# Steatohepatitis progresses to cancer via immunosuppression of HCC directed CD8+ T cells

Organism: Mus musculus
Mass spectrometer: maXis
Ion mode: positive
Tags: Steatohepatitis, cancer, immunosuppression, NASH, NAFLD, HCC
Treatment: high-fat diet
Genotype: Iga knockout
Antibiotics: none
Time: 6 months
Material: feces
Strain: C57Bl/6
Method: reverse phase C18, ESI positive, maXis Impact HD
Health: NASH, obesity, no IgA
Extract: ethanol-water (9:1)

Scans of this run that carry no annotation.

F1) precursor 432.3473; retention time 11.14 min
80.945 : 65; 120.079 : 969; 121.086 : 76; 122.127 : 65; 164.083 : 159; 165.091 : 132; 166.086 : 999; 167.089 : 167; 182.200 : 95; 184.073 : 86; 185.076 : 76; 187.012 : 78; 203.125 : 81; 227.168 : 73; 266.184 : 70; 291.224 : 89; 318.107 : 89; 342.108 : 116; 397.921 : 70; 410.281 : 89; 425.478 : 89; 432.348 : 794

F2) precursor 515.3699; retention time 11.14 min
99.080 : 36; 100.083 : 44; 133.972 : 35; 199.094 : 40; 223.212 : 35; 232.216 : 58; 233.174 : 42; 249.157 : 46; 297.268 : 37; 364.795 : 36; 380.813 : 47; 389.345 : 51; 403.333 : 38; 405.312 : 50; 431.315 : 37; 443.185 : 35; 448.461 : 35; 478.391 : 36; 501.410 : 41; 512.238 : 47; 513.353 : 348; 515.375 : 999

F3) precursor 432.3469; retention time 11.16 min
120.080 : 843; 121.104 : 59; 131.049 : 61; 137.097 : 74; 147.058 : 88; 164.906 : 59; 165.065 : 59; 165.091 : 594; 166.087 : 999; 167.090 : 158; 187.038 : 68; 213.042 : 53; 262.244 : 63; 266.232 : 63; 283.143 : 68; 311.200 : 70; 368.227 : 68; 394.748 : 76; 409.287 : 65; 430.333 : 55; 430.445 : 119; 432.350 : 559

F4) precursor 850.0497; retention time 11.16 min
97.032 : 88; 118.087 : 63; 184.073 : 141; 185.079 : 67; 271.234 : 59; 302.023 : 59; 324.159 : 63; 373.246 : 72; 483.718 : 76; 569.211 : 61; 635.510 : 59; 639.527 : 91; 642.944 : 70; 650.344 : 108; 650.845 : 89; 675.987 : 105; 807.996 : 999; 808.983 : 107; 845.868 : 70; 846.584 : 59; 847.602 : 61; 850.049 : 179

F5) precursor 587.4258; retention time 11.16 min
175.986 : 54; 182.095 : 56; 224.091 : 54; 225.106 : 56; 239.119 : 56; 240.120 : 74; 248.033 : 50; 261.145 : 65; 286.134 : 93; 299.138 : 749; 300.142 : 116; 346.238 : 74; 381.713 : 53; 564.064 : 53; 584.246 : 92; 584.402 : 122; 584.461 : 65; 585.265 : 81; 585.348 : 83; 585.414 : 999; 585.486 : 141; 587.424 : 945

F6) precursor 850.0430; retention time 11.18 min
81.928 : 51; 94.991 : 57; 184.078 : 138; 188.149 : 53; 204.082 : 82; 227.084 : 48; 228.916 : 60; 246.919 : 48; 299.928 : 121; 339.292 : 65; 451.950 : 48; 471.956 : 56; 522.390 : 50; 570.871 : 48; 583.984 : 65; 675.982 : 130; 808.001 : 999; 808.995 : 189; 846.617 : 71; 847.450 : 53; 847.578 : 65; 850.041 : 229

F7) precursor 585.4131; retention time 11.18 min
126.020 : 82; 135.112 : 87; 189.087 : 111; 212.133 : 93; 223.170 : 80; 274.277 : 87; 279.228 : 78; 286.129 : 134; 299.073 : 113; 299.139 : 830; 335.290 : 85; 349.302 : 80; 375.321 : 87; 413.328 : 87; 459.258 : 87; 566.999 : 95; 567.410 : 95; 582.387 : 195; 582.595 : 102; 583.395 : 312; 583.466 : 256; 585.413 : 999

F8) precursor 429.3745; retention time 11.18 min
111.118 : 38; 120.080 : 214; 161.134 : 74; 165.063 : 38; 165.092 : 999; 166.087 : 331; 184.893 : 58; 205.122 : 51; 206.116 : 40; 213.162 : 38; 236.208 : 45; 245.115 : 41; 302.059 : 38; 302.151 : 45; 342.247 : 41; 357.197 : 41; 387.266 : 53; 413.352 : 45; 427.203 : 38; 427.303 : 181; 427.342 : 46; 429.376 : 46

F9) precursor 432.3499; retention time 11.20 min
81.069 : 81; 120.078 : 317; 122.074 : 89; 123.109 : 71; 129.091 : 97; 132.086 : 84; 149.059 : 102; 165.090 : 674; 166.085 : 999; 167.089 : 246; 177.157 : 92; 183.037 : 131; 188.911 : 71; 191.089 : 66; 229.000 : 71; 292.210 : 79; 362.929 : 68; 414.349 : 102; 420.221 : 84; 423.729 : 73; 430.308 : 68; 432.345 : 566

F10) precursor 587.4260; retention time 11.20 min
147.080 : 52; 161.132 : 65; 166.096 : 46; 191.104 : 51; 207.101 : 57; 207.140 : 101; 223.131 : 56; 225.101 : 52; 235.129 : 50; 246.083 : 48; 299.140 : 832; 300.142 : 82; 386.254 : 63; 454.358 : 61; 547.181 : 57; 549.174 : 57; 573.450 : 51; 584.403 : 120; 584.479 : 78; 585.414 : 823; 585.495 : 101; 587.426 : 999

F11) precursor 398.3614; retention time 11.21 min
81.068 : 52; 86.072 : 54; 86.094 : 580; 122.980 : 88; 125.078 : 52; 132.078 : 97; 132.100 : 999; 203.104 : 77; 249.268 : 54; 265.260 : 49; 268.301 : 47; 294.313 : 49; 351.832 : 54; 352.354 : 262; 353.364 : 62; 377.297 : 82; 378.784 : 60; 380.318 : 62; 380.354 : 168; 383.328 : 43; 396.344 : 54; 398.363 : 544

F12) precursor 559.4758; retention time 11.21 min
83.083 : 83; 96.088 : 56; 109.101 : 59; 119.084 : 53; 149.096 : 116; 173.130 : 56; 199.175 : 67; 285.221 : 65; 289.216 : 47; 360.261 : 58; 392.786 : 48; 417.372 : 47; 521.440 : 53; 523.462 : 66; 539.444 : 49; 540.462 : 53; 541.459 : 62; 543.480 : 56; 556.401 : 71; 557.383 : 999; 557.453 : 805; 559.473 : 875

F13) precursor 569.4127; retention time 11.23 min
187.148 : 54; 231.101 : 52; 259.167 : 49; 261.151 : 60; 282.285 : 134; 300.285 : 120; 316.200 : 50; 318.220 : 53; 336.182 : 53; 342.032 : 54; 386.858 : 53; 425.403 : 268; 426.403 : 146; 472.397 : 49; 488.017 : 56; 491.289 : 49; 549.395 : 61; 566.428 : 292; 566.552 : 194; 567.407 : 742; 567.549 : 145; 569.419 : 999

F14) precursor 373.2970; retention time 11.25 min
119.086 : 79; 130.999 : 83; 161.137 : 166; 163.991 : 79; 166.965 : 162; 185.026 : 79; 192.047 : 125; 195.168 : 79; 205.041 : 166; 206.039 : 139; 208.997 : 92; 218.042 : 106; 219.050 : 83; 261.010 : 148; 287.113 : 194; 308.918 : 88; 313.263 : 157; 330.686 : 92; 337.267 : 92; 353.274 : 120; 357.278 : 130; 373.299 : 999

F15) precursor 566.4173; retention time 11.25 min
83.085 : 182; 155.012 : 187; 189.127 : 177; 226.043 : 192; 251.198 : 245; 282.279 : 468; 289.172 : 203; 300.302 : 297; 301.284 : 198; 318.213 : 234; 335.295 : 203; 346.251 : 255; 394.404 : 208; 425.402 : 999; 426.398 : 302; 546.412 : 187; 549.406 : 317; 563.380 : 364; 563.429 : 900; 563.463 : 437; 564.415 : 343; 566.422 : 671

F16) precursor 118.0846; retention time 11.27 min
85.942 : 73; 94.943 : 190; 101.064 : 78; 118.085 : 999

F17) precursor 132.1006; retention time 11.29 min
86.095 : 343; 87.095 : 21; 97.007 : 27; 98.006 : 28; 106.015 : 27; 120.959 : 22; 121.965 : 999; 123.963 : 112; 127.968 : 23; 132.101 : 298

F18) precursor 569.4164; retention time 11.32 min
81.067 : 38; 161.134 : 32; 243.214 : 37; 279.238 : 50; 282.279 : 168; 283.288 : 40; 290.182 : 47; 300.289 : 177; 319.229 : 37; 425.401 : 113; 426.408 : 53; 451.250 : 33; 461.365 : 44; 551.406 : 76; 551.458 : 49; 566.383 : 61; 566.429 : 50; 566.551 : 273; 567.260 : 35; 567.405 : 859; 567.555 : 206; 569.418 : 999

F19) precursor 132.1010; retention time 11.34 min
78.994 : 20; 86.095 : 332; 87.097 : 44; 88.001 : 25; 97.009 : 55; 105.934 : 24; 109.012 : 24; 110.013 : 22; 112.006 : 20; 121.964 : 999; 122.966 : 21; 123.963 : 140; 132.102 : 225

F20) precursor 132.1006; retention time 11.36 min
86.095 : 277; 87.101 : 46; 103.952 : 66; 107.010 : 46; 111.018 : 160; 114.090 : 37; 120.996 : 43; 121.964 : 999; 123.964 : 289; 132.101 : 531

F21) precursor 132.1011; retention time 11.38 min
86.094 : 323; 101.879 : 31; 109.018 : 47; 111.018 : 103; 112.017 : 30; 121.966 : 999; 122.970 : 22; 123.964 : 153; 132.100 : 228

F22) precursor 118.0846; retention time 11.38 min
76.931 : 67; 106.015 : 155; 118.085 : 999

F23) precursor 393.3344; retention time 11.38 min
103.049 : 62; 134.089 : 58; 168.053 : 40; 168.871 : 71; 171.078 : 45; 184.072 : 100; 189.156 : 44; 247.095 : 58; 263.191 : 44; 284.284 : 44; 321.203 : 45; 333.219 : 51; 345.070 : 47; 355.261 : 31; 361.207 : 62; 367.257 : 47; 376.203 : 49; 385.237 : 42; 387.190 : 38; 391.288 : 29; 391.343 : 53; 393.335 : 999

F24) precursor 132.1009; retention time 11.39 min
86.093 : 299; 91.091 : 53; 97.086 : 34; 100.012 : 20; 100.946 : 24; 115.965 : 30; 120.967 : 28; 121.965 : 999; 122.959 : 34; 123.891 : 27; 123.964 : 153; 132.101 : 144

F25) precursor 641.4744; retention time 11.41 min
145.103 : 40; 188.105 : 27; 205.124 : 62; 233.121 : 29; 313.281 : 28; 318.187 : 34; 330.252 : 57; 332.198 : 36; 347.248 : 32; 355.233 : 38; 355.271 : 31; 584.403 : 28; 598.358 : 34; 623.469 : 56; 625.483 : 31; 638.440 : 37; 638.512 : 80; 638.601 : 29; 639.461 : 359; 639.532 : 405; 639.649 : 31; 641.477 : 999

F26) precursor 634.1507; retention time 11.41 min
163.112 : 89; 173.117 : 90; 223.063 : 113; 225.049 : 81; 227.043 : 130; 279.238 : 224; 285.015 : 95; 299.076 : 135; 330.252 : 107; 335.167 : 103; 337.171 : 81; 355.067 : 87; 372.107 : 144; 373.095 : 100; 374.107 : 147; 618.540 : 89; 631.360 : 101; 631.401 : 115; 631.455 : 288; 632.461 : 101; 632.487 : 98; 634.151 : 999

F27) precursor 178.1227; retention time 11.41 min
119.046 : 160; 123.075 : 78; 144.982 : 94; 178.124 : 999

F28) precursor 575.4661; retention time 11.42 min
95.082 : 216; 99.077 : 232; 135.119 : 203; 161.132 : 245; 175.148 : 187; 209.143 : 286; 219.192 : 187; 261.222 : 294; 279.233 : 568; 282.199 : 216; 299.070 : 257; 305.248 : 232; 313.279 : 191; 321.287 : 207; 389.339 : 203; 461.363 : 875; 537.318 : 236; 557.459 : 307; 559.473 : 303; 572.446 : 697; 573.447 : 999; 575.469 : 676

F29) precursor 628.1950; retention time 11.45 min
149.045 : 129; 223.063 : 428; 224.064 : 100; 225.041 : 212; 226.045 : 124; 281.055 : 103; 283.028 : 84; 285.009 : 235; 297.085 : 168; 299.060 : 278; 300.063 : 76; 355.072 : 633; 356.071 : 145; 357.069 : 92; 359.030 : 265; 360.030 : 82; 371.102 : 999; 372.102 : 280; 373.100 : 134; 429.105 : 95; 445.119 : 285; 446.127 : 84

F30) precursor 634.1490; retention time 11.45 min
81.067 : 118; 137.130 : 131; 193.118 : 156; 227.049 : 154; 264.276 : 136; 287.012 : 169; 295.085 : 103; 300.077 : 118; 307.273 : 217; 357.067 : 166; 372.105 : 124; 373.096 : 136; 374.120 : 113; 524.493 : 106; 613.426 : 113; 631.361 : 136; 631.418 : 232; 631.457 : 457; 631.529 : 154; 631.612 : 121; 632.456 : 378; 634.149 : 999
